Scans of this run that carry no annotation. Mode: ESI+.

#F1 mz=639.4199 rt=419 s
mz = [133.0900,636.3968,636.8986,247.2134,89.0633,121.0690,177.1174,291.2406,637.4010,165.0958,451.2454,124.0849,144.0818,102.0715,166.0965,147.0844,495.2736,407.2177,155.1042,87.0480,85.1055,248.2173,221.1448,637.9008,365.1490,188.1091,80.0581,146.0988,292.2435,134.0938,135.0851,131.0741,73.0328,539.3022,209.1233];
intensity = [1.00,0.95,0.65,0.62,0.57,0.46,0.42,0.32,0.31,0.22,0.20,0.20,0.18,0.17,0.17,0.16,0.14,0.14,0.12,0.12,0.12,0.10,0.10,0.10,0.09,0.09,0.09,0.09,0.08,0.08,0.07,0.07,0.07,0.07,0.06];

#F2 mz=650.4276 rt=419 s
mz = [133.0900,247.2128,337.1154,89.0633,177.1179,291.2416,451.2456,407.2171,144.0817,121.0689,495.2746,166.0952,147.0857,221.1441,165.0962,85.1049,647.3948,363.1907,149.1014,248.2173,452.2480,184.0792,188.1091,338.1200,87.0484,539.3011,408.2188,625.3765,647.8970,163.1174,292.2448,496.2747,209.1236,210.1254];
intensity = [1.00,0.64,0.62,0.56,0.55,0.46,0.35,0.34,0.33,0.30,0.29,0.23,0.22,0.17,0.16,0.15,0.15,0.14,0.13,0.12,0.12,0.11,0.11,0.11,0.11,0.10,0.10,0.09,0.09,0.09,0.08,0.08,0.08,0.08];

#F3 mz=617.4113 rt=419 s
mz = [614.3837,133.0900,614.8844,89.0633,247.2133,540.0241,121.0682,177.1176,291.2408,615.3860,165.0962,558.0366,478.0039,147.0853,124.0853,451.2442,102.0716,144.0821,166.0965,407.2171,495.2761,248.2179,393.9835,85.1049,146.0988,476.0105,155.1042,87.0483,456.0035,221.1457,149.1007,131.0738,292.2437,80.0587,615.8870,209.1228];
intensity = [1.00,0.82,0.64,0.56,0.56,0.46,0.44,0.38,0.35,0.30,0.20,0.19,0.19,0.18,0.18,0.17,0.17,0.17,0.14,0.14,0.13,0.12,0.10,0.10,0.10,0.10,0.09,0.09,0.08,0.08,0.07,0.07,0.07,0.07,0.07,0.07];

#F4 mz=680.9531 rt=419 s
mz = [365.1477,133.0904,247.2125,337.1161,89.0634,177.1177,291.2416,121.0688,366.1503,144.0815,166.0953,451.2472,102.0714,147.0856,407.2167,341.2773,677.4686,165.0961,188.1095,495.2727,221.1441,124.0845,338.1194,678.4708,149.1009,248.2177,155.1040,87.0478,292.2444,85.1051,363.1891,71.0905,232.1382,135.0854,218.1285,175.1045];
intensity = [1.00,0.72,0.43,0.40,0.36,0.36,0.29,0.22,0.22,0.20,0.18,0.15,0.14,0.13,0.13,0.12,0.12,0.12,0.11,0.10,0.10,0.10,0.08,0.08,0.08,0.08,0.08,0.07,0.06,0.06,0.05,0.05,0.05,0.05,0.05,0.04];

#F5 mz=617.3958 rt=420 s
mz = [617.3901,614.3821,133.0895,319.2340,614.8834,540.0225,89.0631,247.2127,121.0679,177.1166,615.3849,478.0045,291.2395,558.0352,451.2447,144.0818,147.0843,165.0959,407.2157,476.0085,320.2370,124.0847,102.0714,166.0947,415.9844,495.2713,248.2163,455.9998,393.9818,413.9886,87.0476,149.0997,85.1046,221.1449,331.9642,615.8842];
intensity = [1.00,0.13,0.10,0.10,0.09,0.09,0.07,0.06,0.05,0.04,0.04,0.04,0.04,0.03,0.03,0.02,0.02,0.02,0.02,0.02,0.02,0.02,0.02,0.02,0.02,0.02,0.02,0.02,0.02,0.02,0.01,0.01,0.01,0.01,0.01,0.01];

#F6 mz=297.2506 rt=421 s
mz = [169.1268,95.0887,155.1472,81.0733,109.1043,135.1207,107.0888,93.0729,170.1307,279.2390,127.1154,67.0585,79.0579,153.1310,121.1042,123.1203,91.0573,137.1359,149.1359,113.0624,133.1054,119.0893,251.2429,83.0888,131.0893,181.1644,147.1197,69.0743,105.0727,137.1003,97.0667,173.1364,145.1060,169.1633,97.1038,83.0520];
intensity = [1.00,0.31,0.24,0.23,0.23,0.15,0.11,0.09,0.08,0.07,0.06,0.06,0.06,0.06,0.06,0.05,0.05,0.05,0.04,0.04,0.04,0.04,0.04,0.03,0.03,0.03,0.03,0.03,0.03,0.02,0.02,0.02,0.02,0.02,0.02,0.02];

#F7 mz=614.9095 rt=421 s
mz = [319.2333,320.2364,133.0894,247.2124,89.0630,121.0684,177.1175,291.2403,144.0815,166.0949,451.2436,165.0947,147.0843,407.2133,495.2705,102.0711,85.1046,149.1010,248.2159,321.2400,188.1072];
intensity = [1.00,0.18,0.16,0.10,0.09,0.08,0.08,0.05,0.05,0.04,0.04,0.04,0.04,0.03,0.03,0.03,0.03,0.02,0.02,0.02,0.02];

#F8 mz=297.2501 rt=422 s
mz = [169.1263,95.0886,81.0731,155.1470,109.1042,135.1198,93.0726,170.1295,67.0582,121.1033,107.0881,279.2398,79.0575,137.1360,91.0569,127.1151,153.1311,123.1196,149.1360,119.0893,83.0885,113.0621,131.0884,251.2430,133.1053,97.1039,137.0981,139.1150,105.0723,97.0676,169.1631,69.0733,261.2267,181.1635,147.1194,96.0924];
intensity = [1.00,0.35,0.26,0.24,0.22,0.15,0.11,0.09,0.09,0.09,0.08,0.07,0.07,0.06,0.06,0.06,0.06,0.05,0.05,0.05,0.05,0.05,0.04,0.04,0.04,0.04,0.03,0.03,0.03,0.03,0.03,0.03,0.03,0.03,0.03,0.03];

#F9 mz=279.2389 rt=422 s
mz = [169.1258,95.0885,81.0728,109.1037,93.0726,79.0586,107.0876,119.0890,123.1195,155.1470,121.1050,135.1192,279.2403,67.0583,170.1301,149.0245,133.1065,105.0741,127.1151,137.1366,261.2261,96.0912,91.0542,149.1346,131.0893,111.0842,145.1046,83.0519,159.1174,181.1614,173.1371,105.0443,137.0999,69.0739,113.0587,125.0992];
intensity = [1.00,0.62,0.48,0.46,0.27,0.24,0.19,0.17,0.17,0.16,0.15,0.15,0.13,0.13,0.11,0.10,0.09,0.08,0.08,0.08,0.07,0.07,0.07,0.07,0.07,0.06,0.06,0.06,0.06,0.06,0.06,0.05,0.05,0.04,0.04,0.04];

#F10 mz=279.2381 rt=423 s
mz = [169.1263,95.0881,81.0733,183.1415,109.1038,93.0717,107.0873,135.1188,79.0576,67.0572,121.1049,123.1181,279.2383,105.0707,91.0574,149.0258,105.0474,149.1365,133.1030,131.0888,96.0917,139.1177,113.0616,97.0681,193.1274,155.1460,147.1206,97.1022,261.2283,181.1635,153.1325,119.0894,137.1354,127.1146,170.1329,184.1472];
intensity = [1.00,0.97,0.86,0.58,0.47,0.35,0.29,0.25,0.24,0.23,0.19,0.17,0.16,0.14,0.12,0.11,0.11,0.11,0.11,0.10,0.10,0.10,0.10,0.10,0.10,0.09,0.09,0.09,0.09,0.08,0.08,0.08,0.08,0.08,0.07,0.07];

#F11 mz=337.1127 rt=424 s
mz = [337.1123,335.1975,183.1405,169.1600,105.0371,185.0528,95.0882,109.1034,169.1260,135.1186,317.2671,271.1688,179.0038,203.0639,235.1268];
intensity = [1.00,0.35,0.28,0.14,0.13,0.12,0.11,0.10,0.09,0.07,0.06,0.06,0.05,0.05,0.05];

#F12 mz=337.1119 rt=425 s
mz = [337.1109,335.1945,183.1414,273.1076,105.0355,251.2418,95.0882,121.1042,169.1637,153.1308,93.0733,97.1034,296.2645,185.0496,89.0633,135.1189,269.1116,131.0871,229.1214,151.0688,221.0740,184.1443,159.1190,279.2361];
intensity = [1.00,0.49,0.35,0.21,0.20,0.18,0.17,0.15,0.15,0.11,0.11,0.11,0.11,0.11,0.10,0.09,0.08,0.08,0.08,0.08,0.08,0.08,0.08,0.08];

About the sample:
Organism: Homo sapiens
Instrument: maXis
Preparation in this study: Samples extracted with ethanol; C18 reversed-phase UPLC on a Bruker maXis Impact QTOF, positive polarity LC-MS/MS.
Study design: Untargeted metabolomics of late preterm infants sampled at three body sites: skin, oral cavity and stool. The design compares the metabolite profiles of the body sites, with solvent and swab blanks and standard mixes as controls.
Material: oral cavity swab
Method: C18 RP-UPLC maXis Impact positive mode
Clinical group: healthy late preterm infant
